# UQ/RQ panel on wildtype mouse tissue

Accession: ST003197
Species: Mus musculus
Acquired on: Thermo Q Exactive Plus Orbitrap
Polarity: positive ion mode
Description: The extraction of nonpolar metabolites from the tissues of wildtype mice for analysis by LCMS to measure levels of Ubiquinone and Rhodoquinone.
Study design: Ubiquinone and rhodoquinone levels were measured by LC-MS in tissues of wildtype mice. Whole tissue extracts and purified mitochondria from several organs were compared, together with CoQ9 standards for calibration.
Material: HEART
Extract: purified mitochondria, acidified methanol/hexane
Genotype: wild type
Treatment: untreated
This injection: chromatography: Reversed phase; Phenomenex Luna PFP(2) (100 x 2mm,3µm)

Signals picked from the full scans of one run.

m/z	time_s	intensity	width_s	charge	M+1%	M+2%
791.541	283	4.3e4	4	-	-	-
708.769	283	3.7e4	3	-	-	-
782.551	283	3.4e4	5	-	-	-
814.643	284	8.4e4	6	1	62	46
734.653	284	7.5e4	6	1	51	-
776.555	284	5.5e4	6	1	57	35
819.591	284	5.4e4	6	-	-	-
921.730	284	4.4e4	9	-	-	-
841.505	284	3.6e4	4	-	-	-
936.769	285	7.2e4	4	1	59	-
828.697	285	5.7e4	4	1	54	32
895.729	285	4.9e4	10	-	-	-
920.714	285	4.9e4	7	-	-	-
894.746	285	3.6e4	7	-	-	-
900.750	285	3.4e4	41	1	80	-
743.630	285	3.4e4	7	-	-	-
600.558	285	8.0e4	4	1	54	22
761.578	285	5.6e4	12	-	-	-
760.206	285	3.6e4	6	1	66	45
632.576	286	1.2e5	6	1	51	-
690.628	286	9.6e4	6	1	50	-
757.644	286	3.7e4	4	-	-	-
624.606	287	9.5e4	10	1	40	-
658.600	287	7.6e4	6	1	49	16
679.462	287	5.9e4	3	-	-	-
756.642	287	4.2e4	7	-	-	-
892.750	288	5.5e4	3	-	-	-
684.577	288	4.4e4	6	1	55	-
689.524	288	3.7e4	9	-	-	-
748.671	288	6.9e4	4	1	55	-
686.403	290	5.7e4	7	-	-	-
646.602	291	1.4e5	5	1	47	19
848.738	291	4.4e4	3	1	50	-
632.631	291	3.8e4	9	-	-	-
636.641	291	3.7e4	13	1	54	-
672.626	291	5.8e4	4	1	62	14
704.643	292	8.5e4	4	1	57	28
842.681	293	3.9e4	13	-	-	-
698.598	294	3.6e4	10	-	-	-
602.574	296	1.4e5	6	-	-	-
628.595	296	7.0e4	6	1	49	-
660.613	296	1.3e5	5	1	47	14
607.528	296	3.4e4	4	-	-	-
998.290	297	3.0e5	3	1	80	-
686.642	297	5.5e4	6	1	49	-
864.269	298	1.1e5	4	1	78	69
603.523	298	3.4e5	18	-	-	-
612.611	298	2.7e5	132	-	-	-
718.664	298	4.3e4	6	1	54	-
608.602	299	5.1e4	8	-	-	-
609.596	299	5.1e4	18	-	-	-
679.484	299	3.4e4	286	-	-	-
658.507	300	3.4e4	50	1	55	-
652.637	301	1.3e5	16	1	48	16
678.480	301	7.6e4	319	-	-	-
635.465	301	3.5e4	129	-	-	-
610.185	301	5.9e6	4	1	60	45
638.660	301	1.8e5	15	1	46	8
631.114	301	1.5e5	3	1	58	52
664.673	301	4.5e4	12	1	52	-
609.977	301	4.0e4	4	1	61	39
610.390	301	3.9e4	3	-	-	-
611.349	301	3.9e4	7	-	-	-
642.604	302	6.7e4	6	1	45	-
616.587	303	1.7e5	6	1	35	12
674.629	303	6.3e4	5	1	58	20
740.646	303	4.8e4	6	1	61	-
745.588	303	3.9e4	6	-	-	-
774.448	303	3.8e4	41	-	-	-
610.626	304	7.5e5	16	1	44	-
604.525	304	1.4e5	17	1	37	7
792.679	304	7.2e4	4	1	45	-
797.639	304	4.6e4	4	1	59	-
621.436	304	4.0e4	5	-	-	-
648.634	304	4.3e4	7	1	50	-
771.607	304	3.5e4	4	-	-	-
788.610	307	3.5e4	4	-	-	-
622.619	307	3.5e4	6	1	53	-
630.617	309	1.0e5	14	1	43	-
632.644	310	4.8e4	22	-	-	-
992.768	314	4.5e4	4	-	-	-
644.616	318	4.4e4	5	1	41	-
938.287	320	7.0e4	4	-	-	-
939.290	320	7.0e4	4	1	88	41
680.662	320	4.8e4	14	1	44	24
638.659	321	2.7e5	14	1	46	-
810.572	321	4.1e4	33	1	30	-
632.545	322	4.1e4	12	1	37	-
684.204	323	2.3e6	5	1	66	51
685.389	323	2.0e5	39	1	34	16
631.548	323	1.2e5	14	-	-	-
705.132	323	8.8e4	4	1	63	60
817.465	323	5.5e4	36	-	-	-
666.696	323	5.5e4	12	1	42	-
615.580	324	1.2e6	13	1	43	10
794.618	325	4.7e4	4	1	46	-
793.612	325	4.7e4	5	-	-	-
628.376	327	3.4e5	5	1	40	10
621.444	328	4.2e4	276	-	-	-
787.609	328	3.5e4	63	-	-	-
650.647	328	5.8e4	11	1	49	-
982.278	329	1.3e5	42	-	-	-
632.645	329	6.5e4	12	-	-	-
737.554	329	3.5e4	15	1	44	-
699.597	330	4.1e5	5	1	45	15
721.582	330	1.3e5	5	1	37	-
968.784	330	4.6e4	4	1	67	36
980.280	331	1.4e5	42	-	-	-
983.278	331	8.1e4	39	1	54	30
944.770	333	8.8e4	5	1	68	26
817.461	333	4.6e4	86	-	-	-
812.656	338	2.4e5	4	1	59	23
795.630	338	1.6e5	4	-	-	-
796.644	338	9.2e4	4	1	32	-
817.613	338	8.7e4	5	1	63	32
833.583	338	3.6e4	6	1	76	67
788.613	338	4.1e4	91	-	-	-
894.751	339	4.5e4	6	-	-	-
895.738	339	3.7e4	6	-	-	-
842.709	340	3.5e4	12	-	-	-
981.280	343	1.4e5	42	-	-	-
810.573	350	3.8e4	24	-	-	-
621.630	352	7.1e4	12	1	43	-
946.786	354	8.8e4	6	1	69	37
920.771	355	6.8e4	4	1	77	51
642.507	355	3.4e4	12	-	-	-
610.623	357	7.3e4	31	1	45	-
896.770	360	1.2e5	6	1	65	32
901.728	360	4.0e4	6	-	-	-
870.749	363	5.4e4	11	1	65	29
758.223	364	1.0e6	7	1	77	62
763.219	364	6.2e4	6	1	37	12
779.151	364	5.2e4	7	1	77	66
642.511	367	3.4e4	18	-	-	-
638.667	372	3.5e4	4	-	-	-
771.640	380	4.2e4	12	-	-	-
686.404	381	5.2e4	40	-	-	-
714.588	381	3.5e4	11	-	-	-
922.788	383	4.1e4	6	1	89	-
919.713	388	6.8e4	9	1	57	-
903.738	388	5.9e4	7	1	60	-
898.785	388	1.7e5	7	1	64	-
872.773	389	1.2e5	7	1	68	27
877.727	389	4.1e4	6	1	59	-
846.760	390	4.7e4	9	1	43	-
893.698	391	6.6e4	8	1	52	-
612.607	391	1.8e5	10	1	38	-
626.577	391	3.8e4	24	1	46	-
641.592	392	1.4e5	31	-	-	-
667.611	394	3.5e4	21	-	-	-
640.589	396	3.3e5	31	-	-	-
610.575	396	1.6e5	12	1	44	-
654.607	396	6.3e4	41	1	44	-
636.592	396	5.8e4	19	-	-	-
670.626	400	5.5e4	42	-	-	-
611.588	400	6.7e4	5	-	-	-
668.620	404	4.5e5	44	1	47	-
636.586	405	5.3e4	4	-	-	-
624.599	407	3.5e4	49	-	-	-
610.575	407	1.4e5	9	1	40	-
694.632	407	5.6e4	44	-	-	-
879.634	412	7.5e4	15	-	-	-
611.580	412	5.8e4	4	-	-	-
686.405	412	5.5e4	26	-	-	-
664.625	418	6.5e4	40	-	-	-
900.806	419	9.9e4	8	1	69	-
921.729	419	6.3e4	8	1	74	-
905.762	419	4.7e4	7	1	63	-
874.788	420	1.1e5	7	1	66	28
895.714	420	8.4e4	7	1	58	-
610.588	421	1.1e5	14	1	51	-
832.241	423	8.3e5	9	1	81	70
848.774	423	5.3e4	10	1	59	36
869.698	423	4.2e4	9	1	46	-
853.730	423	3.6e4	9	1	65	22
853.169	423	3.4e4	9	1	76	77
880.616	423	4.8e4	7	-	-	-
665.626	425	3.4e4	37	-	-	-
696.651	426	3.9e5	39	-	-	-
652.630	426	4.0e4	39	-	-	-
635.464	426	3.5e4	71	-	-	-
638.606	429	2.4e5	41	1	46	-
736.544	429	6.0e4	272	-	-	-
612.610	429	2.5e5	121	1	46	-
697.654	429	1.8e5	39	1	31	-
879.637	429	1.0e5	17	-	-	-
686.401	429	4.9e4	12	1	38	-
682.635	430	5.7e4	42	1	47	-
880.638	433	6.9e4	18	1	41	-
666.640	434	2.3e5	34	1	50	-
686.404	434	4.6e4	52	-	-	-
923.761	456	3.8e4	9	1	61	44
902.829	457	3.5e4	12	1	68	-
876.805	460	4.0e4	11	-	-	-
897.733	460	4.0e4	20	-	-	-
626.669	464	3.7e4	17	-	-	-
610.622	477	6.4e4	2	-	-	-
610.627	483	6.2e4	2	-	-	-
610.613	485	7.2e4	11	-	-	-
686.398	486	3.7e4	1	-	-	-
